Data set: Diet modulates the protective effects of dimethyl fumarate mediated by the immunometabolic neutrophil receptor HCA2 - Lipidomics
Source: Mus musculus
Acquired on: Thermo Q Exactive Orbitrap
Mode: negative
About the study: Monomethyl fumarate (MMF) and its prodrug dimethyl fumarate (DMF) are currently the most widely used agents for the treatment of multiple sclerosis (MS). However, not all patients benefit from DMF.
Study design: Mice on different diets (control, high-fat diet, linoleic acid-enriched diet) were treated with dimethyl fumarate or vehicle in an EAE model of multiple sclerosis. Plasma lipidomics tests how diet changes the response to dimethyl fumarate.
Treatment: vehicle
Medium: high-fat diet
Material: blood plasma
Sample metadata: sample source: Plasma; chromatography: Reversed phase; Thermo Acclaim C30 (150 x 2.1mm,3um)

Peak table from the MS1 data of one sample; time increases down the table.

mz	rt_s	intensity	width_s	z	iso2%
1048.6068	914	9.3e4	13	-	-
1389.5758	914	9.1e4	18	-	-
1126.6277	914	8.7e4	9	-	-
1981.2707	914	7.6e4	22	1	-
1324.5605	914	7.4e4	39	-	-
1525.5522	914	5.5e4	13	-	-
1239.8324	916	3.2e5	12	1	26
1193.8277	916	1.8e5	12	1	-
772.5874	916	1.7e5	27	-	-
691.5688	916	1.3e5	12	-	-
1511.5379	916	1.0e5	18	1	-
1457.5638	916	8.8e4	13	-	-
1307.8204	916	7.7e4	9	-	-
1064.6019	916	6.5e4	24	-	-
1579.5220	916	5.8e4	12	-	-
852.6136	916	4.9e4	12	-	-
746.5729	919	9.4e4	11	1	-
743.6090	919	7.2e4	11	-	-
776.5621	921	1.4e5	12	1	-
994.7296	921	1.2e5	12	1	-
824.6651	921	1.2e5	10	1	-
1185.7339	921	4.7e4	19	-	-
378.1542	921	4.5e4	70	-	-
1496.9216	923	2.6e5	15	1	-
1096.5319	923	1.6e5	13	1	-
940.5698	923	1.5e5	11	1	-
794.6084	923	1.5e5	13	-	-
1008.5569	923	1.4e5	11	-	-
1164.5191	923	1.2e5	13	1	-
1232.5041	923	9.4e4	13	1	-
814.5536	923	5.8e4	11	-	-
481.4636	923	3.4e4	79	-	-
964.6337	926	6.9e5	11	1	16
618.5845	926	6.4e5	11	1	18
750.5467	926	4.9e5	13	1	12
1076.8368	926	4.6e5	11	1	-
892.5685	926	4.0e5	13	1	-
968.7142	926	3.5e5	10	1	-
872.5821	926	3.4e5	13	1	-
960.5563	926	3.1e5	13	1	-
842.6748	926	3.1e5	13	1	-
681.5803	926	2.3e5	32	-	-
944.5580	926	2.2e5	11	-	-
946.5551	926	2.2e5	11	-	-
1028.5447	926	2.1e5	13	1	-
1032.6203	926	2.1e5	11	1	-
1485.9251	926	2.0e5	13	1	-
978.6454	926	2.0e5	16	1	-
654.5616	926	1.9e5	11	1	-
910.5982	926	1.8e5	11	-	-
942.6398	926	1.7e5	13	1	-
912.5964	926	1.6e5	11	-	-
905.6840	926	1.3e5	11	-	-
1100.6077	926	1.3e5	8	-	-
1036.7009	926	1.2e5	12	-	-
1076.5437	926	8.7e4	11	-	-
886.6164	926	8.1e4	11	-	-
1144.5314	926	6.1e4	11	-	-
954.6012	926	4.5e4	12	-	-
1212.5178	926	4.4e4	11	-	-
814.6796	929	4.7e5	12	1	13
866.6297	929	3.9e5	13	1	-
894.6618	929	3.5e5	18	1	-
890.6304	929	1.4e5	19	1	-
940.6837	929	1.0e5	33	1	-
1046.6327	929	9.8e4	16	1	-
1003.6084	929	7.5e4	12	-	-
1002.6062	929	6.3e4	10	-	-
1114.6199	929	6.2e4	15	1	-
1486.5525	929	4.1e4	12	-	-
770.5730	929	3.8e4	36	-	-
311.2023	929	3.6e4	39	-	-
915.6364	931	1.3e5	16	-	-
1075.6574	931	1.2e5	28	1	-
1211.6319	931	1.2e5	25	1	-
814.5999	931	8.9e4	18	-	-
1670.3567	931	7.1e4	9	1	-
1875.3197	931	7.1e4	9	1	-
852.6511	931	7.1e4	15	-	-
934.6173	931	7.0e4	11	1	-
1806.3246	931	5.7e4	8	-	-
1055.6233	931	5.4e4	15	-	-
1182.6087	931	5.3e4	12	1	-
1738.3388	931	5.2e4	9	1	99
1123.6103	931	5.0e4	12	-	-
2010.2844	931	4.9e4	9	1	-
1139.5825	931	4.7e4	10	-	-
987.6344	931	4.3e4	12	-	-
1054.6161	931	4.0e4	11	-	-
1129.6276	934	7.3e5	18	1	32
1197.6149	934	5.8e5	18	1	30
1265.6015	934	4.3e5	16	1	31
1333.5892	934	3.6e5	18	1	29
1401.5758	934	2.5e5	18	1	32
1161.7381	934	2.0e5	18	1	29
1051.6106	934	1.2e5	18	-	-
1119.5967	934	1.2e5	21	-	-
1187.5851	934	1.1e5	16	-	-
1143.6445	934	1.1e5	28	1	-
1255.5715	934	9.2e4	19	-	-
1415.5922	934	8.7e4	20	1	-
1459.5334	934	8.4e4	19	1	53
1010.6408	934	6.8e4	21	1	-
1214.5998	934	6.8e4	16	1	-
1079.6325	934	6.2e4	8	-	-
874.6638	934	5.9e4	17	1	-
2078.2796	934	5.6e4	8	-	-
1183.7197	934	5.1e4	10	-	-
1418.5645	934	4.9e4	9	1	-
798.6035	934	4.3e4	20	-	-
1619.5568	934	4.3e4	21	-	-
1741.5149	934	4.2e4	8	1	-
1030.6376	934	3.6e4	10	-	-
1469.5643	935	1.8e5	16	1	46
1537.5522	935	1.3e5	16	1	36
1279.6178	935	1.3e5	20	1	-
983.6226	935	1.2e5	18	-	-
1187.7535	935	1.1e5	27	1	25
1347.6053	935	1.1e5	27	1	-
1605.5392	935	9.6e4	18	1	-
1483.5827	935	9.5e4	18	1	-
1146.6134	935	8.3e4	21	1	-
1551.5712	935	6.0e4	17	1	-
1350.5744	935	5.8e4	12	-	-
908.6783	935	5.7e4	17	1	-
1282.5875	935	5.1e4	21	-	-
1259.5832	935	5.0e4	15	-	-
833.6204	935	4.7e4	22	-	-
1673.5280	935	4.5e4	25	1	-
1687.5412	935	3.9e4	12	-	-
1209.7374	935	3.5e4	10	-	-
429.1518	935	3.4e4	22	-	-
1323.5585	936	8.6e4	18	-	-
1391.5472	936	6.8e4	16	1	83
466.9391	936	6.7e4	46	-	-
1527.5200	936	5.7e4	12	1	-
605.8899	936	5.2e4	67	-	-
852.5772	936	4.9e4	55	-	-
850.5627	936	4.5e4	10	-	-
589.9022	936	4.0e4	35	-	-
1473.5499	936	4.0e4	12	-	-
944.6745	936	3.7e4	10	-	-
698.8741	936	3.7e4	24	-	-
668.6218	936	3.7e4	8	-	-
802.4863	938	4.3e4	40	-	-
580.8682	938	3.4e4	20	-	-
1496.9229	939	7.5e5	11	1	35
792.5933	939	1.6e5	11	1	-
1383.8759	939	1.2e5	11	1	34
1564.9097	939	1.2e5	11	1	49
640.5921	939	6.1e4	9	1	-
1632.8951	939	5.6e4	9	-	-
1451.8613	939	5.6e4	9	-	-
860.5831	939	4.6e4	8	-	-
864.6153	941	2.0e5	12	1	-
842.6308	941	5.3e4	13	-	-
822.6024	941	5.1e4	8	-	-
632.9266	941	3.9e4	37	-	-
700.6047	943	3.9e5	12	-	-
874.5981	943	3.7e5	17	1	18
727.6236	943	2.3e5	12	1	-
942.5857	943	1.9e5	17	1	-
1010.5734	943	1.7e5	17	1	21
1078.5600	943	1.1e5	18	1	-
1007.6702	943	1.1e5	33	1	26
754.6601	943	8.4e4	9	1	-
1146.5487	943	7.9e4	17	1	-
1039.7244	943	6.5e4	10	1	-
778.6206	943	6.4e4	11	-	-
1214.5363	943	5.7e4	17	-	-
824.6153	943	4.5e4	9	-	-
828.5304	943	4.4e4	11	-	-
1282.5219	943	4.3e4	15	1	-
932.6039	943	4.2e4	11	-	-
1004.7286	943	4.2e4	11	-	-
958.8102	943	4.2e4	9	-	-
718.5771	943	3.9e4	9	-	-
888.6146	943	3.5e4	10	-	-
673.8770	943	3.4e4	21	-	-
871.6966	946	6.4e5	17	1	-
833.6784	946	6.0e5	17	1	15
782.6102	946	3.4e5	15	1	13
752.5631	946	2.4e5	10	1	-
1036.7563	946	2.4e5	13	1	18
939.6833	946	1.9e5	33	-	-
954.6458	946	1.9e5	18	1	18
637.5917	946	1.6e5	11	-	-
901.6659	946	1.4e5	17	1	-
1022.6336	946	1.2e5	17	1	21
970.7319	946	1.1e5	10	1	-
726.5478	946	1.1e5	10	1	-
773.6558	946	9.2e4	17	1	-
1104.7434	946	9.2e4	8	1	-
990.7490	946	8.3e4	10	1	-
969.6533	946	8.2e4	17	1	-
811.6727	946	7.6e4	14	-	-
591.5861	946	7.4e4	10	-	-
1158.6081	946	7.1e4	17	1	-
1037.6403	946	6.3e4	17	1	-
654.5827	946	5.7e4	9	-	-
1226.5927	946	5.1e4	19	1	-
1105.6250	946	4.9e4	17	1	-
1294.5804	946	3.8e4	17	-	-
808.6705	948	3.8e5	13	1	22
678.6080	948	3.7e5	10	1	11
632.6016	948	2.6e5	10	1	-
922.6592	948	1.3e5	10	1	-
892.6473	948	1.1e5	15	1	-
695.5976	948	1.0e5	10	-	-
668.5786	948	9.8e4	10	-	-
1090.6214	948	8.8e4	17	1	-
744.5944	948	7.9e4	15	1	-
850.5981	948	6.3e4	10	1	-
826.6375	948	5.7e4	17	1	-
692.6222	948	5.2e4	17	-	-
1173.6130	948	4.7e4	13	-	-
918.5870	948	4.2e4	8	-	-
646.6171	948	4.1e4	12	-	-
812.6658	950	2.7e5	12	1	-
856.6262	950	1.0e5	10	-	-
790.6005	950	8.3e4	23	1	-
804.5772	950	6.0e4	89	-	-
816.6155	952	2.5e5	14	1	-
884.6026	952	5.0e4	10	-	-
918.6646	952	3.7e4	12	-	-
701.6076	954	6.9e5	12	1	12
752.6042	954	1.7e5	13	1	-
800.5170	954	1.4e5	10	1	85
848.6429	954	1.3e5	19	-	-
798.5976	954	9.2e4	10	1	-
766.5557	954	9.0e4	10	-	-
698.6321	954	7.8e4	13	-	-
768.5538	954	5.8e4	10	-	-
728.6443	956	2.8e5	13	1	-
932.7943	956	1.2e5	13	1	-
1081.6668	956	6.3e4	12	1	-
1149.6505	956	4.3e4	14	-	-
877.7038	958	6.7e5	14	1	16
958.6844	958	2.9e5	11	1	-
830.6744	958	2.2e5	11	-	-
880.6674	958	2.0e5	11	1	54
945.6901	958	1.7e5	14	1	37
1221.8219	958	1.3e5	9	1	-
1026.6736	958	1.2e5	11	-	-
784.6691	958	9.8e4	9	-	-
1013.6801	958	7.7e4	14	1	-
776.5621	958	7.6e4	10	-	-
817.6807	958	7.2e4	16	1	-
907.6870	958	5.8e4	11	-	-
1542.5392	958	5.6e4	15	1	-
853.6422	958	5.1e4	12	-	-
786.6008	958	4.9e4	12	-	-
1195.5704	958	4.7e4	12	-	-
1519.5300	958	3.9e4	16	-	-
923.7017	958	3.8e4	15	-	-
938.6886	958	3.8e4	28	-	-
1253.6020	960	6.6e5	16	1	18
1321.5896	960	5.2e5	16	1	23
652.5903	960	4.6e5	14	1	11
606.5843	960	3.1e5	12	1	-
835.6500	960	2.8e5	26	1	30
794.6082	960	2.1e5	12	1	-
971.6242	960	2.1e5	16	1	42
1063.6554	960	1.9e5	15	1	20
1782.3270	960	1.8e5	10	1	62
903.6375	960	1.8e5	16	1	43
1199.6313	960	1.8e5	16	1	-
1107.5996	960	1.8e5	16	1	44
1131.6435	960	1.8e5	16	1	17
868.6902	960	1.8e5	10	1	-
1918.3003	960	1.7e5	10	1	66
896.6774	960	1.7e5	24	1	-
862.6684	960	1.7e5	14	1	-
1175.5865	960	1.6e5	19	1	46
1646.3540	960	1.6e5	10	1	52
1714.3407	960	1.5e5	12	1	67
1403.5926	960	1.5e5	19	1	-
1850.3144	960	1.5e5	10	1	64
1335.6059	960	1.5e5	19	1	-
1066.6278	960	1.4e5	16	1	-
928.6842	960	1.3e5	16	-	-
2054.2737	960	1.3e5	10	1	59
1471.5822	960	1.3e5	19	1	-
998.6427	960	1.2e5	16	1	-
1986.2869	960	1.2e5	12	1	54
1202.6036	960	1.2e5	16	1	-
1134.6156	960	1.1e5	16	1	-
642.5614	960	1.0e5	12	1	-
930.6552	960	1.0e5	16	1	-
996.6721	960	1.0e5	15	-	-
669.5805	960	1.0e5	16	1	-
1539.5688	960	9.6e4	19	1	-
994.7312	960	8.8e4	10	1	-
1338.5774	960	8.6e4	19	1	-
1607.5542	960	8.3e4	19	1	-
2122.2616	960	8.1e4	12	1	88
1025.6788	960	7.3e4	15	-	-
2259.2394	960	7.3e4	12	-	-
2190.2482	960	7.1e4	14	1	-
889.7068	960	7.0e4	20	-	-
1406.5671	960	6.9e4	20	1	-
1093.6670	960	6.7e4	16	1	-
1179.5984	960	6.2e4	14	-	-
1474.5511	960	6.2e4	17	-	-
1297.6290	960	5.9e4	14	1	-
1111.6084	960	5.6e4	16	1	-
975.6360	960	5.1e4	12	-	-
840.6152	960	5.0e4	9	-	-
1675.5440	960	4.9e4	16	-	-
1059.5972	960	4.8e4	10	-	-
1611.5373	960	4.8e4	13	-	-
1043.6231	960	4.6e4	14	1	-
1451.5410	960	4.4e4	11	-	-
2068.2939	960	4.1e4	17	-	-
1175.8147	960	4.1e4	9	-	-
1365.6143	960	4.0e4	19	1	-
1427.5592	960	4.0e4	12	-	-
2205.2609	960	3.8e4	8	-	-
1529.5401	960	3.6e4	19	1	-
1495.5448	960	3.4e4	14	-	-
1389.5773	963	3.7e5	19	1	23
1457.5646	963	2.9e5	16	1	24
866.6306	963	2.5e5	12	1	-
1039.6125	963	2.4e5	16	1	46
1267.6184	963	1.9e5	16	1	20
1525.5527	963	1.8e5	19	1	33
1243.5736	963	1.7e5	16	1	40
1311.5604	963	1.3e5	19	1	49
728.5613	963	1.1e5	9	-	-
1447.5349	963	1.1e5	19	1	56
1379.5477	963	1.0e5	21	1	46
1270.5888	963	9.7e4	19	1	-
1661.5301	963	7.3e4	19	1	43
921.6810	963	7.1e4	20	-	-
744.5579	963	6.5e4	11	-	-
991.6107	963	6.5e4	12	-	-
1583.5071	963	6.2e4	19	1	64
1161.6555	963	5.8e4	16	1	-
962.7260	963	5.8e4	7	-	-
936.6745	963	5.7e4	22	1	-
948.7055	963	5.6e4	24	-	-
1229.6400	963	5.2e4	19	1	-
1325.5764	963	4.6e4	19	-	-
1383.5548	963	4.5e4	14	-	-
1729.5147	963	4.5e4	17	-	-
636.5953	963	4.4e4	12	-	-
957.6900	963	4.3e4	13	-	-
1393.5619	963	4.0e4	16	-	-
1331.5474	963	3.6e4	10	-	-
1124.5885	963	3.5e4	14	-	-
1651.4952	963	3.4e4	20	-	-
1593.5392	964	1.1e5	19	1	41
1515.5226	964	7.2e4	19	1	-
845.7461	964	5.5e4	9	-	-
934.6169	964	4.7e4	11	-	-
1247.5824	964	4.7e4	13	-	-
964.6660	964	4.2e4	14	-	-
541.4644	966	7.5e4	18	-	-
1188.6259	966	4.0e4	14	-	-
666.6065	966	3.5e4	10	-	-
920.6765	968	9.7e4	22	-	-
668.6228	968	8.1e4	13	1	-
1180.7973	968	3.7e4	6	-	-
876.6905	969	4.3e4	6	-	-
858.6393	969	4.0e4	10	-	-
876.6138	972	4.6e5	10	1	15
944.6017	972	2.6e5	12	1	18
1012.5890	972	2.1e5	10	1	21
833.6255	972	1.5e5	14	-	-
900.6115	972	1.5e5	14	1	-
1080.5755	972	1.3e5	12	1	27
770.6092	972	1.0e5	11	1	-
1148.5637	972	1.0e5	12	1	25
730.5786	972	1.0e5	12	1	-
1216.5509	972	8.0e4	12	1	-
1284.5375	972	7.2e4	9	1	-
956.6531	972	7.2e4	8	-	-
924.6158	972	5.7e4	9	-	-
1352.5237	972	5.0e4	10	1	-
859.6628	974	6.2e5	9	1	18
978.6516	974	2.7e5	11	1	18
886.7028	974	2.6e5	11	1	20
856.6922	974	1.2e5	11	-	-
1090.8542	974	1.1e5	11	1	28
968.6001	974	8.2e4	12	1	33
1046.6396	974	8.2e4	11	1	21
1036.5877	974	7.3e4	12	1	-
1114.6277	974	5.6e4	9	1	-
958.5771	974	5.3e4	9	1	105
1104.5749	974	4.9e4	14	1	-
992.6641	974	4.7e4	9	-	-
1172.5643	974	3.8e4	13	1	-
850.5978	974	3.4e4	12	-	-
756.5946	976	4.1e5	13	1	-
678.6071	976	3.7e5	9	1	12
942.6901	976	3.0e5	11	1	19
864.6748	976	2.4e5	13	1	40
632.6010	976	2.2e5	11	1	-
693.5493	976	1.5e5	11	1	-
924.6747	976	1.3e5	15	-	-
